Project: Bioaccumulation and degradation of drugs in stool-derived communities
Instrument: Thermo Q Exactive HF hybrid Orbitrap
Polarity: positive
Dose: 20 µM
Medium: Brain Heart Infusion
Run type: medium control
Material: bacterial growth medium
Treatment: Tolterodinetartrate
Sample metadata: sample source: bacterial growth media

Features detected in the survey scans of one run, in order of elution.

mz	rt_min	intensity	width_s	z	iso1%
348.1405	2.89	1.8e6	2	-	-
345.1770	2.89	1.7e6	2	-	-
312.1669	2.89	1.4e6	2	-	-
462.2200	2.89	1.1e6	3	-	-
546.2405	2.89	1.0e6	2	1	40
413.7629	2.89	9.3e5	2	-	-
225.1237	2.89	9.2e5	2	-	-
412.2190	2.89	9.1e5	2	-	-
476.1612	2.89	8.0e5	2	-	-
489.2306	2.89	7.7e5	4	-	-
455.2253	2.89	7.7e5	3	-	-
521.2770	2.89	7.0e5	2	-	-
257.1609	2.89	5.7e5	2	-	-
386.2036	2.89	5.6e5	3	-	-
764.3641	2.89	5.5e5	2	-	-
61.5447	2.89	4.9e5	3	-	-
547.2919	2.89	4.5e5	2	-	-
295.0959	2.89	4.5e5	2	-	-
229.1549	2.89	4.2e5	3	-	-
469.2409	2.89	3.4e5	2	-	-
338.1825	2.90	3.4e6	2	-	-
189.1347	2.90	2.9e6	2	-	-
163.0715	2.90	2.6e6	3	-	-
382.6861	2.90	2.1e6	2	2	38
180.0867	2.90	2.0e6	2	-	-
275.1552	2.90	1.5e6	3	2	32
188.1394	2.90	9.3e5	2	-	-
504.2494	2.90	8.4e5	3	-	-
187.0714	2.90	6.4e5	3	-	-
323.1451	2.90	6.4e5	4	-	-
802.4456	2.90	5.6e5	2	-	-
489.2768	2.90	5.6e5	2	2	61
263.6349	2.90	4.5e5	2	-	-
275.1352	2.90	4.2e5	3	-	-
621.8195	2.90	4.1e5	3	-	-
346.2093	2.90	3.5e5	5	-	-
355.2341	2.90	3.2e5	2	-	-
116.0345	2.90	4.5e6	2	-	-
328.1063	2.90	3.3e6	2	-	-
259.1402	2.90	3.0e6	4	1	11
373.1720	2.90	2.8e6	2	-	-
74.0242	2.90	2.2e6	2	-	-
201.0871	2.90	1.7e6	2	-	-
631.2757	2.90	1.2e6	2	1	35
368.6976	2.90	8.3e5	2	-	-
485.7724	2.90	8.3e5	2	-	-
545.2562	2.90	8.1e5	2	-	-
406.1822	2.90	6.4e5	3	-	-
304.6518	2.90	5.9e5	2	-	-
523.2254	2.90	4.9e5	2	-	-
339.1402	2.90	4.8e5	3	-	-
132.0657	2.90	4.8e5	3	-	-
240.0974	2.90	4.7e5	3	-	-
401.1783	2.90	4.5e5	2	-	-
449.1881	2.90	4.0e5	4	-	-
383.1666	2.90	3.4e5	2	-	-
283.1039	2.90	3.2e5	2	-	-
310.1764	2.91	3.6e6	2	1	14
178.0711	2.91	3.0e6	2	-	-
204.0981	2.91	2.3e6	2	-	-
208.0817	2.91	8.0e5	2	-	-
222.0973	2.91	7.4e5	2	-	-
411.1619	2.91	7.2e5	2	-	-
389.2159	2.91	7.1e5	2	-	-
556.2994	2.91	6.6e5	2	2	77
522.2669	2.91	6.1e5	4	-	-
191.0664	2.91	5.2e5	2	-	-
279.1188	2.91	5.2e5	2	-	-
590.2988	2.91	5.1e5	2	2	99
264.1080	2.91	4.6e5	2	-	-
388.1826	2.91	4.5e5	2	-	-
274.1506	2.91	4.3e5	4	-	-
306.6897	2.91	3.9e5	2	-	-
725.3582	2.91	3.6e5	3	-	-
350.1561	2.91	3.4e5	2	-	-
544.7735	2.91	3.3e5	2	-	-
401.7264	2.91	3.3e5	2	-	-
235.0926	2.92	4.4e6	2	1	8
157.1085	2.92	4.3e6	2	2	11
295.1138	2.92	3.9e6	2	1	11
282.1186	2.92	3.2e6	2	-	-
305.1456	2.92	3.1e6	2	1	12
324.0594	2.92	2.9e6	2	-	-
133.5844	2.92	2.4e6	2	-	-
250.0924	2.92	2.0e6	2	-	-
220.0817	2.92	1.9e6	2	-	-
274.1036	2.92	1.5e6	3	-	-
192.0867	2.92	1.5e6	2	-	-
259.0927	2.92	1.3e6	2	-	-
561.2519	2.92	1.2e6	4	-	-
408.2096	2.92	1.1e6	2	1	27
405.7115	2.92	1.1e6	2	2	44
112.0508	2.92	9.7e5	2	-	-
306.1297	2.92	8.0e5	4	-	-
292.1030	2.92	7.7e5	2	-	-
344.2010	2.92	7.7e5	2	-	-
283.1526	2.92	7.6e5	2	-	-
378.1512	2.92	7.6e5	2	-	-
555.2051	2.92	7.3e5	2	-	-
264.1193	2.92	6.9e5	2	-	-
546.2886	2.92	6.5e5	2	-	-
265.1950	2.92	6.1e5	4	-	-
317.1458	2.92	4.8e5	4	-	-
392.1663	2.92	4.7e5	2	-	-
172.1080	2.92	4.7e5	2	-	-
324.1841	2.92	4.7e5	2	-	-
700.3263	2.92	3.7e5	3	-	-
276.1193	2.92	4.7e6	2	1	11
253.1297	2.92	4.0e6	3	1	11
143.1055	2.92	3.6e6	2	-	-
303.2029	2.92	3.6e6	3	1	14
136.5897	2.92	2.8e6	2	-	-
262.1036	2.92	2.5e6	2	-	-
161.1286	2.92	1.8e6	2	-	-
646.3235	2.92	1.7e6	2	3	170
231.0978	2.92	1.4e6	4	-	-
381.7112	2.92	1.4e6	2	2	42
249.1454	2.92	1.2e6	2	-	-
238.0923	2.92	1.1e6	2	-	-
309.1295	2.92	1.1e6	2	-	-
253.0856	2.92	9.5e5	2	-	-
313.1747	2.92	8.4e5	2	-	-
435.1729	2.92	7.8e5	2	-	-
323.6653	2.92	7.5e5	2	2	59
347.1563	2.92	6.3e5	5	-	-
388.2308	2.92	6.1e5	6	-	-
222.6447	2.92	5.9e5	2	-	-
380.2033	2.92	5.7e5	2	-	-
389.1670	2.92	5.6e5	2	-	-
277.6562	2.92	5.5e5	3	-	-
353.1558	2.92	5.3e5	2	-	-
195.1234	2.92	5.0e5	2	-	-
143.6081	2.92	4.8e5	3	-	-
395.2040	2.92	4.7e5	2	-	-
666.9969	2.92	4.5e5	2	3	93
197.0923	2.92	4.4e5	2	-	-
484.2522	2.92	3.9e5	2	-	-
342.1775	2.92	3.9e5	4	-	-
390.9205	2.92	3.8e5	2	-	-
381.1509	2.92	3.7e5	2	-	-
171.1130	2.92	3.6e5	2	-	-
317.6817	2.92	3.5e5	2	-	-
490.2871	2.92	3.1e5	4	-	-
349.1722	2.92	3.1e5	2	-	-
285.2036	2.93	2.3e6	2	-	-
361.2084	2.93	1.2e6	5	-	-
152.0567	2.93	7.9e5	2	-	-
436.2408	2.93	7.7e5	2	-	-
481.1604	2.93	7.0e5	2	-	-
334.1799	2.93	5.0e5	2	-	-
476.2712	2.93	4.5e5	6	-	-
217.0823	2.93	3.0e5	2	-	-
272.1719	2.94	4.4e6	3	1	10
364.0655	2.94	3.4e6	2	-	-
476.1992	2.94	3.4e6	2	1	19
157.0745	2.94	3.2e6	2	-	-
234.1086	2.94	2.9e6	4	1	10
361.2200	2.94	1.2e6	3	-	-
589.3102	2.94	1.2e6	2	2	54
221.0770	2.94	1.2e6	2	-	-
695.6738	2.94	1.1e6	2	3	126
95.0608	2.94	9.8e5	2	-	-
93.0451	2.94	9.0e5	2	-	-
404.2507	2.94	8.9e5	4	-	-
400.7190	2.94	8.5e5	2	-	-
440.2384	2.94	8.2e5	2	-	-
83.0608	2.94	8.2e5	2	-	-
251.1919	2.94	7.9e5	2	-	-
432.2442	2.94	7.4e5	7	-	-
290.2077	2.94	7.0e5	3	-	-
460.2519	2.94	4.2e5	4	-	-
204.0869	2.94	3.8e5	2	-	-
111.0556	2.94	3.6e5	4	-	-
144.1020	2.94	3.1e5	2	-	-
446.2609	2.94	2.9e6	2	1	17
257.1975	2.94	1.9e6	2	-	-
400.2304	2.94	1.5e6	2	-	-
260.1721	2.94	1.5e6	2	-	-
193.0820	2.94	1.2e6	2	-	-
252.1345	2.94	1.2e6	2	-	-
261.1194	2.94	1.2e6	2	-	-
414.2465	2.94	1.1e6	4	-	-
408.2344	2.94	8.2e5	5	-	-
427.2307	2.94	7.2e5	2	-	-
376.2275	2.94	6.4e5	5	-	-
265.2389	2.94	5.5e5	3	-	-
445.2771	2.94	5.3e5	2	-	-
533.2940	2.94	4.7e5	3	-	-
542.2570	2.94	4.0e5	2	-	-
249.1579	2.94	3.7e5	2	-	-
597.8073	2.94	3.5e5	4	-	-
158.0926	2.95	3.3e6	2	-	-
457.2773	2.95	2.6e6	2	1	15
675.2835	2.95	1.9e6	2	1	26
336.1403	2.95	1.4e6	3	-	-
675.3313	2.95	1.4e6	2	1	37
574.8073	2.95	1.1e6	2	2	68
181.1566	2.95	8.5e5	2	-	-
530.3053	2.95	6.5e5	2	-	-
734.8726	2.95	6.4e5	2	-	-
258.1871	2.95	6.4e5	4	-	-
241.1295	2.95	5.7e5	2	-	-
263.0874	2.96	2.5e6	3	-	-
669.3521	2.96	1.1e6	3	2	107
582.3021	2.96	1.1e6	3	-	-
438.7362	2.96	1.1e6	2	-	-
322.7084	2.96	1.0e6	3	-	-
440.2135	2.96	6.5e5	3	-	-
275.1792	2.96	5.2e5	4	-	-
98.0604	2.96	3.4e5	6	-	-
138.1366	2.96	3.0e6	2	-	-
577.2467	2.96	2.2e6	2	-	-
112.0758	2.96	1.5e6	2	-	-
315.2029	2.96	1.1e6	4	-	-
101.1076	2.96	1.0e6	2	-	-
174.1350	2.96	9.5e5	2	-	-
112.0872	2.96	8.8e5	4	-	-
102.0917	2.96	7.5e5	2	-	-
77.0395	2.96	5.5e5	4	-	-
147.6141	2.96	5.3e5	2	-	-
329.1937	2.96	5.2e5	4	-	-
430.2413	2.97	4.3e6	2	1	18
490.2146	2.97	3.8e6	2	1	24
372.2244	2.97	3.1e6	2	-	-
247.6580	2.97	3.1e6	3	-	-
293.2183	2.97	2.8e6	2	-	-
317.1932	2.97	2.2e6	3	-	-
360.2244	2.97	1.8e6	4	-	-
313.1871	2.97	1.4e6	2	-	-
611.3040	2.97	1.1e6	3	-	-
191.0664	2.97	1.1e6	2	-	-
92.1314	2.97	1.1e6	2	-	-
154.1569	2.97	6.6e5	2	-	-
220.0927	2.97	6.4e5	2	-	-
431.2615	2.97	6.0e5	4	-	-
169.0948	2.97	6.0e5	2	-	-
398.2402	2.97	5.7e5	2	-	-
633.3453	2.97	5.3e5	7	-	-
146.6127	2.97	5.2e5	2	-	-
113.0712	2.97	5.0e5	3	-	-
85.0765	2.97	4.7e5	2	-	-
111.0919	2.97	4.6e5	2	-	-
572.3406	2.97	3.9e5	3	-	-
396.2368	2.97	4.0e6	2	2	31
257.2337	2.97	3.7e6	2	1	10
289.1871	2.97	3.2e6	2	-	-
494.3089	2.97	2.6e6	3	1	35
70.0658	2.97	1.4e6	4	-	-
714.8745	2.97	9.9e5	2	-	-
533.2747	2.97	8.5e5	2	-	-
417.2456	2.97	5.5e5	3	-	-
620.8409	2.97	5.0e5	2	-	-
478.5990	2.97	5.0e5	2	-	-
609.2986	2.97	3.9e5	4	-	-
213.0982	2.98	2.7e6	4	1	16
391.2014	2.98	2.0e6	2	1	21
257.1244	2.98	1.9e6	4	-	-
347.2041	2.98	9.7e5	3	-	-
390.2346	2.98	7.7e5	3	-	-
61.5384	2.98	5.2e5	2	-	-
298.1819	2.98	5.0e5	2	-	-
207.6268	2.98	4.9e5	4	-	-
549.2461	2.98	3.8e5	3	-	-
321.1406	2.99	3.1e6	2	-	-
391.1459	2.99	2.3e6	2	-	-
262.1035	2.99	1.5e6	3	-	-
285.1194	2.99	1.4e6	3	-	-
657.3284	2.99	1.2e6	2	2	67
558.3249	2.99	1.1e6	2	-	-
260.0531	2.99	1.0e6	2	-	-
695.3420	2.99	9.0e5	2	-	-
249.0718	2.99	8.4e5	2	-	-
493.1781	2.99	8.3e5	2	-	-
447.2567	2.99	7.9e5	4	-	-
477.7510	2.99	7.8e5	3	-	-
411.2167	2.99	6.9e5	2	-	-
64.0327	2.99	5.9e5	2	-	-
219.1471	2.99	5.6e5	2	-	-
353.1753	2.99	5.2e5	2	-	-
344.7218	2.99	4.3e5	2	-	-
80.0499	2.99	4.2e5	5	-	-
311.8629	2.99	3.8e5	2	-	-
127.0868	2.99	3.7e5	5	-	-
213.1348	2.99	3.6e5	6	-	-
64.0886	2.99	3.5e5	2	-	-
319.1977	3.00	2.5e6	3	-	-
375.1987	3.00	1.5e6	2	-	-
662.8227	3.00	1.3e6	3	2	75
522.7647	3.00	1.3e6	3	-	-
416.2256	3.00	1.2e6	2	-	-
578.7957	3.00	9.8e5	3	2	51
314.1461	3.00	9.6e5	3	-	-
534.2520	3.00	9.4e5	2	-	-
257.1791	3.00	7.0e5	4	-	-
587.2923	3.00	5.1e5	2	-	-
340.1976	3.00	4.4e5	3	-	-
287.1482	3.00	4.2e5	2	-	-
461.2719	3.00	4.1e5	5	-	-
331.1979	3.00	3.3e5	2	-	-
347.1928	3.00	3.5e6	3	-	-
266.1788	3.00	2.7e6	2	2	30
251.1666	3.00	1.8e6	3	-	-
319.1614	3.00	1.6e6	3	-	-
318.1298	3.00	1.6e6	3	-	-
388.2919	3.00	1.5e6	4	1	20
219.1340	3.00	1.5e6	2	-	-
222.6558	3.00	1.3e6	4	-	-
473.2723	3.00	1.3e6	3	1	18
416.2981	3.00	1.2e6	4	-	-
489.2669	3.00	1.1e6	3	-	-
662.3181	3.00	9.6e5	2	-	-
221.0769	3.00	9.2e5	3	-	-
226.0823	3.00	6.7e5	3	-	-
588.2920	3.00	6.2e5	2	-	-
322.1544	3.00	5.6e5	2	-	-
459.3295	3.00	5.0e5	3	-	-
225.6450	3.00	4.7e5	3	-	-
405.7455	3.00	4.0e5	2	-	-
384.2059	3.00	3.6e5	2	-	-
258.1744	3.00	3.3e5	2	-	-
457.7749	3.00	3.2e5	2	-	-
208.6528	3.01	2.9e6	4	2	20
333.1884	3.01	1.7e6	3	-	-
194.6497	3.01	1.5e6	4	2	18
294.1482	3.01	1.3e6	3	-	-
244.1714	3.01	8.8e5	3	2	30
230.1682	3.01	7.2e5	2	-	-
376.1465	3.01	5.7e5	3	-	-
291.1740	3.01	4.8e5	2	-	-
445.3136	3.01	4.1e5	3	-	-
448.2396	3.01	3.8e5	3	-	-
349.2171	3.01	3.4e5	2	-	-
349.7178	3.01	3.3e5	2	-	-
377.1306	3.02	4.0e6	2	-	-
86.0968	3.02	3.8e6	2	-	-
270.1198	3.02	3.2e6	2	-	-
338.5129	3.02	2.0e6	3	3	44
649.8198	3.02	1.8e6	3	2	70
361.1832	3.02	1.7e6	3	-	-
346.2087	3.02	1.2e6	4	-	-
277.1508	3.02	1.1e6	2	-	-
467.7412	3.02	1.1e6	3	2	50
163.1078	3.02	1.1e6	2	-	-
215.6480	3.02	9.8e5	3	-	-
523.7527	3.02	8.7e5	3	2	58
654.3588	3.02	7.6e5	3	-	-
263.1611	3.02	7.6e5	4	2	26
349.2072	3.02	7.6e5	2	-	-
374.2149	3.02	7.5e5	5	-	-
237.1758	3.02	7.2e5	4	-	-
473.3451	3.02	6.6e5	3	-	-
279.6774	3.02	6.3e5	3	-	-
405.2102	3.02	6.1e5	2	-	-
803.3780	3.02	6.1e5	2	-	-
429.2459	3.02	6.0e5	3	-	-
323.1998	3.02	6.0e5	2	-	-
287.2443	3.02	5.3e5	3	-	-
294.6894	3.02	5.2e5	3	-	-
409.7347	3.02	5.0e5	3	-	-
256.6449	3.02	5.0e5	3	-	-
287.6728	3.02	4.7e5	2	-	-
287.6812	3.02	4.7e5	4	-	-
418.2047	3.02	4.4e5	4	-	-
434.2377	3.02	3.9e5	2	-	-
211.6418	3.02	3.8e5	2	-	-
459.2561	3.02	3.7e5	3	-	-
258.1450	3.02	3.3e5	2	-	-
489.2249	3.02	3.2e5	3	-	-
286.6850	3.02	3.1e5	4	-	-
387.7128	3.02	2.2e6	2	2	39
199.1317	3.02	1.5e6	3	2	22
205.1185	3.02	1.3e6	3	-	-
551.2311	3.02	1.0e6	2	-	-
377.2035	3.02	1.0e6	3	-	-
360.1989	3.02	8.2e5	4	-	-
414.2168	3.02	7.6e5	3	2	51
244.1242	3.02	7.0e5	2	-	-
287.1773	3.02	6.1e5	3	-	-
252.1692	3.02	6.1e5	3	2	28
233.1246	3.02	5.9e5	5	-	-
408.2092	3.02	5.1e5	3	-	-
294.6767	3.02	5.0e5	4	-	-
525.3151	3.02	4.9e5	3	-	-
363.1987	3.02	4.6e5	3	-	-
315.6881	3.02	4.1e5	3	-	-
373.6824	3.02	4.1e5	3	-	-
390.2104	3.02	3.9e5	3	-	-
542.7733	3.02	3.7e5	2	-	-
238.1552	3.02	3.4e5	3	-	-
475.7573	3.02	3.4e5	2	-	-
397.2561	3.03	4.4e6	3	1	20
591.2942	3.03	4.2e6	3	2	51
201.6449	3.03	1.5e6	3	2	16
404.2272	3.03	1.3e6	3	2	32
271.1039	3.03	1.1e6	3	-	-
376.2195	3.03	9.5e5	4	-	-
332.1932	3.03	9.1e5	4	-	-
526.7733	3.03	8.3e5	3	2	57
273.1738	3.03	6.4e5	3	-	-
618.3099	3.03	5.9e5	2	-	-
